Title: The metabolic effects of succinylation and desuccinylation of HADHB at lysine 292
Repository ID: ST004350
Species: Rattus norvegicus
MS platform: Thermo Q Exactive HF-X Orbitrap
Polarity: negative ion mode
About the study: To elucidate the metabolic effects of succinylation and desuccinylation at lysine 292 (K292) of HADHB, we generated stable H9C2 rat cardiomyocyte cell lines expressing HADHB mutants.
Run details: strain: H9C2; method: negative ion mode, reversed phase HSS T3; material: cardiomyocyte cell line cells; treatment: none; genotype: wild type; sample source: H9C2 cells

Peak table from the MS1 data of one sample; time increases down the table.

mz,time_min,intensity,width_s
719.489,6.67,1.6e6,13
243.009,6.67,1.4e6,24
78.269,6.67,1.3e6,5
94.980,6.68,3.8e6,7
229.144,6.68,2.0e6,8
255.105,6.68,1.2e6,7
335.295,6.68,1.1e6,15
257.176,6.70,4.5e6,5
737.535,6.70,1.2e6,10
277.144,6.71,5.7e6,6
87.044,6.71,4.2e6,10
132.899,6.71,2.3e6,25
464.281,6.71,1.7e6,7
804.572,6.71,1.1e6,8
788.535,6.71,7.9e5,4
279.162,6.71,7.3e5,5
142.019,6.71,6.7e5,9
422.266,6.72,2.6e6,5
568.265,6.72,2.4e6,10
544.265,6.72,2.4e6,15
628.359,6.72,2.3e6,6
763.591,6.72,1.7e6,10
362.237,6.72,1.2e6,3
297.207,6.72,1.1e6,12
820.597,6.72,1.1e6,14
617.272,6.72,9.2e5,7
239.164,6.72,8.9e5,10
129.037,6.72,6.3e5,6
213.149,6.72,6.1e5,4
566.342,6.73,1.9e6,5
237.149,6.73,1.6e6,5
841.583,6.73,7.6e5,7
223.097,6.75,3.4e6,5
520.267,6.75,1.3e6,10
846.625,6.75,1.1e6,10
450.262,6.75,9.2e5,4
117.055,6.75,7.2e5,7
343.169,6.76,5.5e6,4
299.222,6.76,3.6e6,7
510.496,6.76,2.9e6,4
267.195,6.76,1.7e6,16
791.564,6.76,1.6e6,8
509.488,6.76,1.3e6,6
762.515,6.76,1.2e6,14
559.483,6.76,1.1e6,4
793.575,6.76,9.0e5,5
287.187,6.76,8.6e5,5
231.139,6.76,7.6e5,6
230.985,6.76,6.8e5,7
247.218,6.76,6.4e5,3
281.122,6.76,6.1e5,5
867.594,6.76,6.1e5,5
372.275,6.76,5.6e5,6
511.500,6.77,2.1e6,4
591.464,6.77,2.1e6,4
263.164,6.77,1.9e6,4
560.487,6.77,1.8e6,5
581.515,6.77,1.0e6,3
147.029,6.77,7.9e5,7
508.483,6.77,7.2e5,3
353.233,6.77,6.7e5,7
582.519,6.78,3.1e6,7
461.369,6.78,3.0e6,6
743.539,6.78,8.7e5,7
169.123,6.78,6.4e5,4
239.069,6.80,3.2e6,3
383.206,6.80,1.8e6,4
116.034,6.80,1.0e6,21
391.064,6.80,9.8e5,10
353.108,6.80,8.7e5,3
460.284,6.80,7.7e5,4
190.948,6.80,7.2e5,4
84.990,6.80,5.3e5,7
502.294,6.81,5.8e6,7
87.044,6.81,3.7e6,4
256.235,6.81,3.1e6,11
273.135,6.81,2.1e6,4
393.336,6.81,1.9e6,7
570.284,6.81,1.7e6,10
337.132,6.81,1.4e6,4
777.562,6.81,1.0e6,8
197.154,6.82,5.3e6,10
530.302,6.82,3.3e6,5
431.030,6.82,2.3e6,13
209.154,6.82,1.6e6,13
448.284,6.82,1.6e6,4
701.528,6.82,1.1e6,8
768.552,6.82,9.7e5,9
352.893,6.82,7.3e5,17
233.190,6.83,5.0e6,4
451.033,6.83,4.8e6,10
301.016,6.83,3.1e6,12
389.206,6.83,2.4e6,3
132.867,6.83,2.1e6,32
541.083,6.83,2.0e6,9
764.542,6.83,2.0e6,10
205.123,6.83,1.8e6,3
487.289,6.83,1.7e6,21
323.222,6.83,1.3e6,16
449.044,6.83,1.2e6,10
